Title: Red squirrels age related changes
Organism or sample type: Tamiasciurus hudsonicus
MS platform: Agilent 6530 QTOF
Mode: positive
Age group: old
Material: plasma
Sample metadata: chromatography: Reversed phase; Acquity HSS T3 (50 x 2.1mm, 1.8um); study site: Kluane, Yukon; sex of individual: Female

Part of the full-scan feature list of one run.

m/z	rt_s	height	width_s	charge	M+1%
836.549	1399	5.9e4	6	1	52
818.589	1400	2.9e5	6	1	45
401.342	1400	9.5e4	3	1	29
423.324	1400	3.3e4	3	1	27
840.572	1400	2.0e5	6	1	46
800.578	1400	1.1e5	4	1	45
822.561	1400	6.3e4	6	-	-
428.771	1400	2.6e4	6	2	47
838.558	1402	2.4e5	10	1	47
816.576	1403	5.4e5	6	1	48
427.763	1403	3.7e4	7	2	51
804.575	1404	4.4e4	5	1	50
792.573	1404	4.0e4	5	1	49
772.550	1405	3.4e5	7	1	47
794.533	1405	1.4e5	8	1	46
405.752	1405	2.5e4	7	2	49
864.572	1407	6.8e4	4	-	-
865.587	1407	4.2e4	4	1	66
862.560	1408	2.3e4	10	1	53
879.739	1408	2.4e4	8	1	60
820.552	1409	8.3e4	6	1	55
844.592	1409	3.2e4	7	1	48
814.560	1409	9.1e4	4	1	49
798.565	1410	1.7e5	7	1	48
297.279	1410	4.8e4	3	1	22
818.593	1413	7.2e5	5	1	50
840.576	1413	3.6e5	5	1	49
800.582	1413	1.2e5	5	-	-
428.772	1413	2.8e4	5	2	49
802.599	1416	3.3e5	4	1	49
784.587	1416	6.7e4	6	1	50
420.772	1416	4.2e4	4	2	49
824.581	1416	2.2e5	5	1	47
485.361	1417	5.3e4	4	1	31
445.368	1417	3.5e4	3	1	33
774.566	1418	5.0e4	6	1	48
842.592	1418	1.8e5	4	1	49
864.575	1418	1.4e5	4	1	50
385.347	1418	3.7e4	4	1	28
425.340	1419	3.3e4	3	1	28
848.580	1419	6.1e4	5	1	48
675.545	1420	5.0e4	4	1	42
796.549	1420	4.8e4	6	1	50
820.583	1423	2.5e4	4	1	51
844.602	1425	4.0e4	12	1	54
723.542	1426	4.0e4	3	1	44
701.560	1426	1.2e5	4	1	43
846.568	1426	6.5e4	5	1	50
800.582	1427	3.6e5	9	1	49
822.564	1427	2.8e5	10	1	48
419.767	1427	3.7e4	9	2	53
721.585	1429	2.5e4	4	1	46
901.726	1430	6.0e4	7	1	64
143.959	1430	5.4e4	30	-	-
184.985	1430	4.7e4	30	1	7
877.726	1430	4.1e4	7	1	61
879.740	1430	3.8e4	7	1	54
168.982	1430	3.6e4	21	1	17
842.592	1432	1.1e5	4	1	50
864.573	1432	6.8e4	3	1	52
689.561	1432	1.7e5	5	1	40
711.542	1432	6.8e4	3	1	40
469.366	1434	1.8e5	3	1	30
429.374	1434	1.3e5	3	1	29
569.386	1435	1.3e6	3	1	36
564.431	1435	2.3e5	4	1	33
826.596	1435	8.0e4	5	1	49
566.417	1435	3.0e4	2	-	-
592.462	1435	2.7e4	3	1	37
293.179	1435	2.7e4	5	2	29
754.539	1435	2.2e4	4	1	50
547.405	1435	3.8e5	4	1	33
839.571	1435	2.2e4	3	2	100
553.391	1437	1.3e6	5	1	35
531.410	1437	8.2e5	4	1	34
604.497	1437	2.7e4	4	1	40
730.540	1438	1.3e5	4	1	44
285.182	1438	3.2e4	4	2	35
604.499	1438	2.5e4	7	1	43
576.466	1438	2.8e4	7	1	38
780.556	1440	1.4e5	6	1	49
145.955	1440	2.1e4	8	-	-
125.986	1441	7.4e4	8	-	-
168.983	1441	3.7e4	8	1	20
802.573	1442	7.1e4	3	-	-
143.959	1442	5.5e4	8	-	-
901.728	1442	4.6e4	4	1	63
877.727	1442	3.6e4	4	1	62
84.960	1442	3.1e4	8	-	-
879.741	1442	2.8e4	5	1	50
184.986	1442	4.5e4	8	-	-
824.579	1443	3.4e4	9	1	52
778.539	1443	1.3e5	4	1	46
756.556	1444	2.2e5	5	1	46
397.756	1444	2.2e4	4	2	44
703.576	1446	1.3e6	5	1	46
722.545	1446	3.2e4	5	2	83
725.558	1447	2.6e5	6	1	43
371.265	1447	6.9e4	6	2	45
790.537	1449	2.4e4	3	1	52
768.554	1449	4.5e4	4	1	49
828.554	1450	1.5e5	3	1	52
806.571	1450	3.5e5	4	1	49
422.762	1450	2.9e4	4	2	54
766.536	1451	5.0e4	4	1	47
744.554	1451	1.6e5	4	1	46
756.555	1453	2.4e5	5	1	46
782.570	1453	1.1e6	5	1	52
804.552	1454	2.8e5	7	1	47
729.591	1454	7.3e4	4	1	44
410.762	1454	5.2e4	6	2	47
125.986	1457	6.6e4	10	-	-
732.555	1458	1.8e5	4	1	45
754.537	1458	9.2e4	4	1	45
770.570	1459	6.8e4	6	1	47
792.551	1459	3.4e4	5	1	50
705.591	1459	1.0e5	4	1	41
727.573	1459	3.7e4	4	-	-
806.571	1461	3.6e5	4	1	50
828.554	1461	1.6e5	4	1	51
422.762	1461	3.0e4	4	2	51
717.592	1462	6.7e4	3	1	45
808.580	1462	5.5e4	5	1	39
804.554	1463	2.9e5	4	1	48
410.762	1463	5.2e4	3	2	51
801.541	1463	2.3e4	3	2	98
782.572	1464	1.5e6	4	1	50
758.570	1470	1.7e6	7	1	48
780.552	1471	2.5e5	4	1	48
777.541	1471	2.1e4	4	2	87
398.762	1471	4.0e4	4	2	48
808.586	1473	7.3e5	4	1	50
830.567	1473	1.4e5	3	1	50
423.769	1473	2.2e4	3	2	55
746.571	1474	5.5e4	4	1	45
784.587	1476	1.6e6	11	1	51
803.556	1478	2.1e4	6	2	93
411.769	1479	4.1e4	5	2	50
125.986	1479	2.7e4	4	-	-
731.607	1481	3.1e5	5	1	47
753.588	1481	6.1e4	4	1	46
808.585	1482	7.1e5	4	1	50
830.568	1482	1.4e5	4	1	50
806.569	1482	3.2e5	9	1	49
369.353	1482	2.0e5	4	1	27
766.573	1482	7.0e4	4	1	49
834.601	1483	7.6e4	4	1	52
818.568	1483	7.1e4	4	1	49
796.587	1484	3.8e5	4	1	50
756.554	1484	7.5e4	5	1	42
734.572	1484	3.7e5	4	1	45
810.600	1486	1.7e5	12	1	49
772.587	1487	6.4e5	5	1	48
794.569	1487	1.7e5	5	1	47
405.770	1487	3.0e4	5	2	51
812.605	1489	2.4e4	8	-	-
184.986	1489	2.2e4	8	-	-
832.583	1489	4.9e4	7	1	50
125.986	1489	4.4e4	8	-	-
143.959	1490	2.7e4	8	-	-
768.591	1490	6.8e4	4	1	48
834.601	1490	5.8e4	4	1	50
757.619	1491	2.7e4	3	-	-
744.591	1492	4.2e4	7	1	46
760.588	1495	1.6e6	8	1	49
779.559	1496	2.4e4	8	2	98
782.569	1497	2.9e5	6	1	47
399.770	1497	5.0e4	5	2	46
834.602	1499	1.9e5	5	1	52
794.607	1499	1.4e5	4	1	49
856.583	1499	6.5e4	4	1	55
816.586	1499	4.4e4	4	1	53
168.982	1499	2.2e4	6	1	17
125.986	1500	4.7e4	6	1	5
143.959	1500	2.9e4	6	-	-
184.985	1500	2.5e4	6	1	8
798.599	1501	2.6e4	6	1	51
792.583	1501	3.0e4	4	1	55
745.619	1501	2.4e4	4	1	47
808.582	1502	1.5e5	3	1	49
770.605	1502	9.6e4	4	1	48
412.777	1502	2.6e4	3	2	51
832.583	1503	1.0e5	5	1	50
810.602	1504	1.1e6	5	1	53
786.603	1511	1.6e6	9	1	50
810.600	1513	1.4e5	6	1	43
808.585	1513	2.5e5	7	1	50
412.778	1514	4.6e4	7	2	49
832.583	1514	2.5e4	6	1	55
836.616	1515	5.2e4	6	1	52
720.591	1515	2.2e4	4	1	40
774.603	1517	2.2e5	5	1	47
796.588	1518	7.5e4	6	1	49
143.959	1522	4.0e4	29	-	-
184.985	1522	3.6e4	29	-	-
768.588	1523	6.0e4	5	1	46
746.607	1524	1.6e5	5	1	45
835.603	1525	8.3e4	11	-	-
781.619	1525	2.9e4	6	-	-
812.618	1526	5.2e5	9	1	50
759.639	1526	1.4e5	6	1	49
425.785	1526	3.1e4	10	2	50
836.617	1528	2.3e5	6	1	51
858.599	1528	7.1e4	6	1	52
834.600	1530	1.6e5	11	-	-
824.616	1532	2.8e4	8	1	54
762.603	1532	1.2e5	5	1	47
685.437	1532	2.5e4	5	1	44
784.585	1533	5.4e4	6	-	-
728.561	1535	2.4e4	5	1	48
800.619	1536	1.6e5	6	1	49
822.603	1536	8.4e4	6	1	49
794.605	1537	2.4e4	19	1	53
168.983	1538	3.1e4	28	-	-
125.986	1539	7.1e4	29	-	-
84.960	1539	3.0e4	29	-	-
818.603	1539	4.5e4	4	1	52
796.622	1540	9.0e4	5	1	51
413.785	1542	4.8e4	11	2	47
810.600	1542	2.7e5	12	1	49
807.591	1543	2.1e4	8	2	98
788.618	1544	1.3e6	8	1	51
772.623	1545	1.2e5	7	1	47
838.632	1546	2.6e4	7	1	56
730.574	1547	4.5e4	5	1	46
833.651	1550	2.4e4	6	1	61
143.959	1553	4.2e4	30	-	-
184.985	1556	3.7e4	30	-	-
773.649	1556	2.2e4	7	1	45
615.497	1557	4.6e4	5	1	41
836.616	1559	1.2e5	7	1	52
814.634	1560	2.0e5	12	1	51
838.628	1561	2.7e4	9	1	41
168.982	1564	3.6e4	29	-	-
701.550	1568	2.3e4	16	1	49
641.514	1573	2.1e5	6	1	42
748.624	1574	3.0e4	5	1	51
84.960	1574	3.2e4	30	-	-
802.838	1577	3.8e4	6	1	52
185.000	1583	3.5e4	13	-	-
897.934	1584	3.2e5	13	1	63
892.975	1584	4.5e4	13	1	70
143.964	1584	4.1e4	13	-	-
168.993	1584	3.5e4	13	-	-
901.964	1584	3.5e4	13	1	60
84.953	1585	3.5e4	13	-	-
774.640	1589	7.0e4	7	1	48
796.622	1589	3.1e4	7	1	53
787.672	1590	2.0e5	7	1	49
809.654	1590	7.7e4	7	1	52
143.959	1597	4.1e4	210	-	-
813.687	1598	2.3e5	8	1	52
835.669	1598	1.1e5	6	1	51
617.514	1607	6.7e4	6	1	38
901.728	1607	5.5e4	41	1	60
816.651	1609	4.6e4	10	1	51
168.983	1613	3.5e4	210	-	-
184.986	1619	3.4e4	210	-	-
703.566	1621	6.1e4	18	1	50
643.530	1626	1.6e5	7	1	42
667.533	1627	2.3e4	7	1	48
801.686	1630	6.0e4	10	1	52
877.733	1643	2.8e4	61	-	-
881.758	1646	4.0e4	113	1	60
842.666	1647	2.5e4	9	1	56
644.598	1656	5.2e4	7	1	45
622.615	1656	3.1e4	7	1	43
670.611	1668	3.7e4	7	-	-
671.598	1668	2.5e4	7	-	-
815.703	1678	1.1e5	11	1	52
837.684	1678	4.0e4	7	1	54
903.745	1690	2.0e5	75	-	-
898.783	1693	2.9e4	73	1	63
701.550	1696	2.7e4	22	1	50
904.749	1701	1.2e5	74	-	-
900.802	1750	2.6e4	104	-	-
905.760	1750	2.1e5	95	-	-
907.767	1750	4.6e4	101	-	-
906.763	1754	1.3e5	87	-	-
703.566	1769	2.3e4	11	1	52
672.629	1775	6.4e4	9	1	48
650.647	1775	3.9e4	10	1	48
632.636	1775	2.2e4	10	1	48
817.614	1786	5.3e4	22	1	57
879.744	1795	7.8e4	16	-	-
